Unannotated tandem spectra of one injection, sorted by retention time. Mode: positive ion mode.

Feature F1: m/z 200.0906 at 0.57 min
87.0459 7
98.9860 5
114.9761 10
115.0530 7
116.9783 5
119.0459 5
125.0042 4
128.9511 6
146.9599 4
152.0307 6
153.0524 4
154.0989 6
154.1225 5
156.0800 5
158.0092 6
158.9640 9
171.0909 4
176.0280 4
176.9641 5
182.0905 10
189.0430 7
200.0932 100

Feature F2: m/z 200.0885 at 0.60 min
141.0583 52
154.0916 65
176.9812 62
181.9978 55
182.0922 100
183.0292 52

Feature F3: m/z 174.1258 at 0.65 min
156.9629 66
174.1239 100

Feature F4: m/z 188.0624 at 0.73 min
86.0999 24
90.9489 34
97.9716 45
102.1114 61
103.0534 34
110.0594 57
114.9738 38
115.9816 32
123.1212 34
139.0351 34
145.9324 30
146.9671 26
158.9725 36
159.9725 31
171.0010 30
172.1347 27
181.9552 43
188.0632 100

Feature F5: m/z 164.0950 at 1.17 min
120.0820 100
123.9462 7
135.0456 5

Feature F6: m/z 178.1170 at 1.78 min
91.0523 19
97.9730 16
113.0588 16
119.0506 100
120.0552 38
134.0462 15
137.9646 16
159.1169 20

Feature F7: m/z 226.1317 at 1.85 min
84.0478 6
87.0468 9
89.0649 6
102.0556 5
102.9708 5
103.0415 35
103.0778 6
107.0742 5
118.9437 6
121.0532 5
131.0672 5
135.9507 5
163.0700 5
163.0974 48
166.0584 6
168.9589 5
183.0707 8
186.9537 9
191.0914 25
198.9574 5
209.1015 100
222.0158 7

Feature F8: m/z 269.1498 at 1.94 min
84.0107 7
98.1026 5
101.0622 6
127.0391 7
151.0934 7
152.0551 6
159.0314 9
168.0686 11
169.0990 11
197.9687 7
207.1142 5
222.1226 6
247.8391 5
253.0421 5
258.0955 5
264.0053 7
267.1110 6
269.1516 100

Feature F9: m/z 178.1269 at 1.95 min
84.9621 4
91.0563 12
105.0446 5
115.9752 4
116.0618 5
118.0415 3
119.0510 27
120.0525 5
130.9257 5
146.9617 4
150.0178 5
151.9993 5
153.9847 2
157.0412 3
158.9604 4
159.0825 3
170.0957 4
178.1237 100

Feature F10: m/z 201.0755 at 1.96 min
100.0747 6
114.9753 8
123.0433 8
128.9533 14
130.0857 8
147.0288 5
158.9620 19
172.0243 9
176.9725 11
182.0154 7
183.0789 6
185.0984 6
192.0962 11
198.9644 4
201.0742 100

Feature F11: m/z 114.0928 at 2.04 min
86.0992 5
90.9508 10
96.0827 4
97.0678 4
97.0859 3
114.0925 100

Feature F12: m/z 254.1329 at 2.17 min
87.0472 22
89.0616 100
103.0410 90
119.0738 7
121.0878 44
131.0733 11
133.0874 73
147.0676 13
151.0976 7
163.0969 5
175.0939 6
177.1157 4
191.0926 6
207.1255 58
209.0997 5
235.1167 11
239.1504 80

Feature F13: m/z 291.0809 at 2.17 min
115.0080 11
144.1029 8
159.0397 6
165.0894 7
173.0757 7
175.1249 11
178.9825 12
182.1546 9
188.0696 8
189.0881 7
195.0638 13
207.0583 14
229.9720 9
231.0869 25
232.0582 8
232.0985 8
251.0801 7
265.0909 18
266.0954 7
289.0881 100
289.1729 18
291.0822 77

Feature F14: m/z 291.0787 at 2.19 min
145.0168 4
231.0827 8
248.0323 6
289.0892 100
291.0823 42

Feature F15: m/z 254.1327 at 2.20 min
87.0462 18
89.0620 67
103.0409 100
119.0724 10
121.0882 28
131.0720 35
133.0868 78
134.0924 5
147.0665 17
151.0970 5
163.0986 6
177.1140 15
195.1234 5
207.1232 66
208.1270 7
235.1175 25
239.1497 60
254.1310 6

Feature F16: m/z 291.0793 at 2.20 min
177.0479 5
207.0548 7
231.0874 5
289.0892 100
291.0836 47

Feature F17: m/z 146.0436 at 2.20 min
86.9576 15
89.0628 8
90.9522 9
100.9909 8
111.0257 11
113.0365 25
117.0392 8
119.0035 20
122.0422 23
126.0457 43
128.0406 10
129.0747 6
132.9770 6
133.0146 11
133.0319 27
141.0495 13
142.0438 11
146.0424 100

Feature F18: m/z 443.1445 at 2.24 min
98.9851 7
110.0974 10
129.9539 6
160.0581 7
185.1215 6
202.0883 6
233.0702 100
234.0671 24
235.1236 6
240.1237 10
252.1176 11
254.1731 8
274.1724 6
321.0408 13
367.1320 7
395.1420 7
414.1112 6
423.0252 8
424.1548 6
425.1168 6
441.0901 9
443.1462 10

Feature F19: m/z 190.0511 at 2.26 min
97.0490 3
116.0434 4
130.1022 3
143.9782 3
144.0493 10
147.9724 4
162.0557 45
167.9530 4
167.9757 4
172.0282 5
173.0846 7
190.0530 100

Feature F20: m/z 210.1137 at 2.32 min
79.0600 11
101.0587 8
103.0727 7
112.0419 9
147.0946 11
150.0703 10
151.0738 8
152.1053 6
155.0071 6
163.0377 8
163.0591 8
163.0934 8
164.0541 6
168.0688 100
168.9149 7
181.0600 8
183.0949 44
186.9665 8
192.0694 6
192.1069 6
196.0629 57
210.1115 86

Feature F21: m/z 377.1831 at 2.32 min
144.9835 10
156.0369 7
158.9310 6
167.0616 6
200.1073 7
202.0960 6
203.0294 8
243.0226 6
248.1117 7
261.1222 6
278.8106 11
292.8726 9
301.1730 8
329.1049 7
330.1012 6
335.1743 7
355.0179 10
360.0967 6
361.0888 6
375.1843 6
375.2131 7
377.1800 100

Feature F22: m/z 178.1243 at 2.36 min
119.0501 20
128.9837 7
149.0126 12
156.8291 5
158.9660 4
158.9872 5
178.1240 100

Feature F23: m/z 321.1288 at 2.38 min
101.0686 6
189.0423 6
257.0414 4
303.1404 6
319.1368 100

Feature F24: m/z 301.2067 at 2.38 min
89.0618 35
133.0872 30
177.1118 9
283.1759 100
284.1784 14

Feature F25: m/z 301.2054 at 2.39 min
89.0618 24
133.0875 24
177.1128 15
283.1754 100
284.1790 12

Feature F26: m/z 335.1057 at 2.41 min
275.1123 15
333.1160 100
335.1074 32

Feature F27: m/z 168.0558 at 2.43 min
82.0214 4
85.9634 1
91.0278 1
98.0158 2
117.0407 3
124.9897 1
125.9907 2
126.0440 7
135.0501 4
139.0530 18
143.0006 2
145.0166 2
145.0353 1
146.0451 3
147.0412 1
148.0600 7
151.0208 1
155.0496 3
159.0510 2
161.0151 1
163.0234 2
168.0560 100

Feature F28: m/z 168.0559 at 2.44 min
84.9632 2
98.9801 2
113.0365 2
117.0394 9
119.0007 2
124.0926 2
126.0437 15
129.1049 2
133.0181 2
139.0523 16
145.0182 4
146.0470 4
148.0596 10
155.0461 2
163.0270 2
168.0555 100

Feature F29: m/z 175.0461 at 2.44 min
82.0734 2
91.0243 2
102.0127 3
106.9925 2
117.0641 4
119.0014 2
120.0260 3
124.0285 4
126.0254 3
126.0432 3
127.0099 2
133.0360 5
137.0393 3
145.0225 2
146.0426 15
149.9960 2
155.0290 3
155.0500 20
157.0510 2
163.0280 4
164.0502 2
175.0456 100

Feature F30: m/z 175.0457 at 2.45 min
107.0181 7
114.9683 5
117.0386 7
126.0316 5
127.0500 7
132.0294 6
133.0326 6
133.9307 4
135.0495 5
146.0429 27
150.9467 6
155.0469 33
159.0382 8
175.0447 100

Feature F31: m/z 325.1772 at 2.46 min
103.0434 5
103.0788 2
189.1026 6
191.0918 2
207.1141 41
208.1128 4
225.1272 6
311.1298 2
325.1764 100

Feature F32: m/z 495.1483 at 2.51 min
83.0231 2
126.0928 2
188.0768 2
213.1163 2
221.0839 2
234.0905 1
243.0043 2
246.1107 2
254.1204 1
291.0826 2
312.1479 2
331.1735 2
345.0549 2
348.1256 2
375.1998 10
377.1898 2
387.9753 2
461.1324 2
467.0972 2
471.9453 3
493.2135 5
495.1486 100

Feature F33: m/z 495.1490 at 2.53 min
98.0946 3
119.0535 4
159.1259 3
169.0033 2
169.0313 4
180.0978 4
182.0900 3
243.0403 3
243.1196 3
274.1182 3
276.0517 3
315.0912 3
322.2276 4
327.1064 3
360.0848 3
375.1995 17
376.1114 3
398.7055 3
417.0949 3
439.1038 3
493.2304 3
495.1469 100

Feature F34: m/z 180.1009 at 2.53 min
86.1043 9
111.1038 16
153.0935 9
157.9745 7
160.0765 10
180.1003 100

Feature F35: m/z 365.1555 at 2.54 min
142.0353 2
167.0299 4
173.0859 2
187.0681 3
193.0651 3
198.0667 2
251.0705 4
275.1154 3
299.0359 4
314.0247 2
314.1384 3
320.1617 3
328.1415 2
329.1825 2
347.0777 3
356.2047 3
363.0812 2
363.1622 56
365.1569 100

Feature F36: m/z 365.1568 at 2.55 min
305.1576 8
363.1636 100
365.1588 96

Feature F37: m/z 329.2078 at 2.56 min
89.0620 89
90.0655 6
133.0873 100
134.0905 11
177.1134 43
178.1167 6
221.1389 7
239.1492 7
283.1753 7
327.2020 90

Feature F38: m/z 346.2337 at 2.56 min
89.0622 46
133.0876 46
177.1130 17
221.1401 7
327.2020 100
328.2052 30
329.2079 5
344.2287 4

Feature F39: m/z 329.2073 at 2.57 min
89.0621 91
90.0654 6
133.0876 100
134.0908 13
177.1130 40
178.1158 6
221.1400 9
239.1503 7
283.1761 5
327.2021 92
329.2074 6

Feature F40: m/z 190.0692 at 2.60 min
126.0464 9
130.0465 3
131.9621 3
133.0692 3
135.0469 4
137.0138 3
139.0508 19
139.9821 3
141.0518 3
147.0488 3
148.0607 4
152.0618 5
153.0535 4
158.9972 3
160.0674 3
161.0669 47
163.9401 3
168.0556 7
181.0723 4
185.8886 3
185.9694 2
190.0679 100

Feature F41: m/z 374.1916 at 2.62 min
87.0469 9
89.0621 7
103.0409 100
103.0781 9
104.0447 6
119.0721 6
131.0727 6
147.0675 27
163.0987 8
191.0920 20
207.1223 7
235.1189 28
251.1489 6
253.1261 6
279.1447 26
280.1489 6
309.1552 47
310.1606 11
319.1363 56
355.1613 62
356.1664 18
372.1880 12

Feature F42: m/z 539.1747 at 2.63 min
126.0499 2
145.0185 2
198.0889 2
227.1125 2
254.0476 2
319.2047 2
349.1869 2
406.4981 2
419.2258 13
420.2376 3
421.2422 3
436.0679 2
437.2365 2
454.0307 2
454.2646 2
457.1226 2
459.2279 2
498.4641 2
523.2358 2
531.9935 2
537.2203 2
539.1730 100

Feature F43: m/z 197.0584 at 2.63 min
98.0102 4
102.0156 5
117.0413 6
133.0207 4
136.0779 5
137.0661 4
150.9189 3
155.1068 6
155.9796 4
158.0066 4
168.0555 30
181.0856 3
186.1714 5
197.0589 100

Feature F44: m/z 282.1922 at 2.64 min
87.0474 4
89.0626 39
96.0476 3
133.0873 28
141.0791 5
145.9208 4
146.0605 4
169.0877 4
170.0605 5
177.1133 39
178.1100 4
180.9959 4
182.0955 4
182.9902 3
188.0724 7
191.1119 5
205.1169 4
241.2027 3
265.1101 5
265.1599 21
273.0287 4
282.1903 100

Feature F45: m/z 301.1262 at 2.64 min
95.0861 9
112.1058 8
133.0895 6
156.1420 7
169.1305 7
178.0026 7
222.1325 6
229.0527 5
239.1544 7
241.0961 6
242.0560 7
243.0738 6
251.1114 7
252.8951 6
257.1478 6
266.9868 7
282.0980 6
283.1163 8
285.1353 6
299.1658 6
299.1989 9
301.1235 100

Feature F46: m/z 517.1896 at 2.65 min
80.0533 6
117.0725 7
145.9189 6
161.0912 5
174.1265 7
177.0176 9
259.1195 5
315.0612 6
325.1123 5
364.2270 6
369.1638 5
375.0209 5
389.1531 10
391.3506 6
437.1917 8
437.2340 100
438.2390 25
443.9071 7
449.7986 8
469.1195 5
515.2193 14
515.2572 9

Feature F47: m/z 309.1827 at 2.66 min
103.0413 4
131.9772 3
159.0623 3
164.1524 3
179.0586 3
180.9612 2
193.0981 3
207.1088 3
209.1288 25
211.1490 3
217.1218 3
222.0799 4
230.8558 4
230.8842 3
233.0561 2
261.0793 3
271.0938 3
275.9179 3
285.1676 3
291.0111 3
307.1573 4
309.1821 100

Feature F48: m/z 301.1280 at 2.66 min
85.0333 4
119.0918 6
130.0719 5
132.9395 4
133.0894 10
139.0818 7
150.0601 5
151.1279 4
161.1358 4
165.0556 4
193.0473 7
193.0876 5
201.0696 5
202.9840 4
215.0729 5
227.0069 6
237.0117 5
255.1362 5
265.9926 5
270.0942 8
299.2086 6
301.1272 100

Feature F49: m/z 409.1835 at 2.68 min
233.0943 2
323.0591 2
349.1846 2
407.1876 32
409.1841 100

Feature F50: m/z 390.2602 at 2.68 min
89.0618 37
133.0874 38
177.1131 20
221.1394 5
371.2279 100
372.2313 24
373.2353 4
388.2542 16

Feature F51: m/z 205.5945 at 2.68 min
100.9940 8
117.0405 4
124.9970 5
131.0557 7
139.0524 30
143.0012 4
145.0190 27
148.0626 7
161.0660 61
163.0282 21
174.0770 5
181.0370 12
182.0714 4
183.0805 100
184.0571 7
189.0467 34
190.0479 7
191.0486 5
197.0925 6
204.0691 5

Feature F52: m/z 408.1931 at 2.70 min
349.1841 55
350.1877 9
408.1929 100

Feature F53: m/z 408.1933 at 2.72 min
349.1842 47
350.1860 10
408.1930 100

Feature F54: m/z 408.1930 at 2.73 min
349.1836 53
350.1866 13
408.1924 100

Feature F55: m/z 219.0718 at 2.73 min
98.0162 2
103.0368 2
117.0399 3
132.0461 2
139.0534 19
146.0420 17
149.0667 3
152.0596 3
155.0485 3
158.9959 2
159.0312 4
159.0496 7
161.0662 14
163.0294 4
168.0541 21
175.0318 3
177.0598 2
190.0672 30
207.0544 7
212.9640 2
215.0010 2
219.0726 100

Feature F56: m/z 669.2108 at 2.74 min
103.0412 10
156.0131 46
157.0177 7
191.0930 8
271.0329 100
272.0346 13
273.0314 12
279.1428 4
353.1809 21
399.1849 56
400.1858 12

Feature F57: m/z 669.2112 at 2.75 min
103.0414 20
147.0665 7
156.0135 36
191.0931 9
271.0327 100
272.0367 19
273.0307 9
353.1772 7
399.1214 4
399.1868 57
400.1971 8

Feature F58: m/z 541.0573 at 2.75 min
156.0128 54
271.0329 100
272.0349 19
273.0297 12

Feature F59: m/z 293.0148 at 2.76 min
99.0106 9
120.0720 6
123.1168 15
124.9323 7
135.0691 9
137.0657 8
145.0492 8
170.1155 8
175.0996 6
178.0800 12
193.1205 10
193.1841 7
202.1007 8
203.1124 8
227.1014 9
230.0866 11
231.0983 6
258.1164 7
269.9805 8
276.0858 9
291.1396 8
293.0139 100

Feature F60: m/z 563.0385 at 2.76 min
159.1136 6
292.1159 25
293.0144 100
294.0222 14
309.9536 4
311.0197 5
442.0702 4
479.7293 5
481.2643 8
549.2597 4
561.1647 5

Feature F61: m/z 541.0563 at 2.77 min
116.0293 9
156.0126 50
157.0177 7
227.1079 6
271.0329 100
271.1221 4
272.0379 14
273.0245 6

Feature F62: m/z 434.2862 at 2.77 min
89.0619 31
133.0876 33
177.1133 19
221.1389 6
415.2542 100
416.2571 24
417.2584 5
432.2807 32

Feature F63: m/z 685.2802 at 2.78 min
89.0620 12
133.0872 19
156.0125 7
177.1137 10
178.1172 5
415.2541 100
416.2577 19

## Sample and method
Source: Homo sapiens
MS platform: maXis impact HD
Preparation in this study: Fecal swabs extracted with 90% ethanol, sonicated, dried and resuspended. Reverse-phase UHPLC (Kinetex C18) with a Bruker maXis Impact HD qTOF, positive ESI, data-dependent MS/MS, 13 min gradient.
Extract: 90% ethanol-water
Material: stool (fecal swab)
Method: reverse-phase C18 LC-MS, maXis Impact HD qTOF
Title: American Gut Phase 1 - Metabolomics
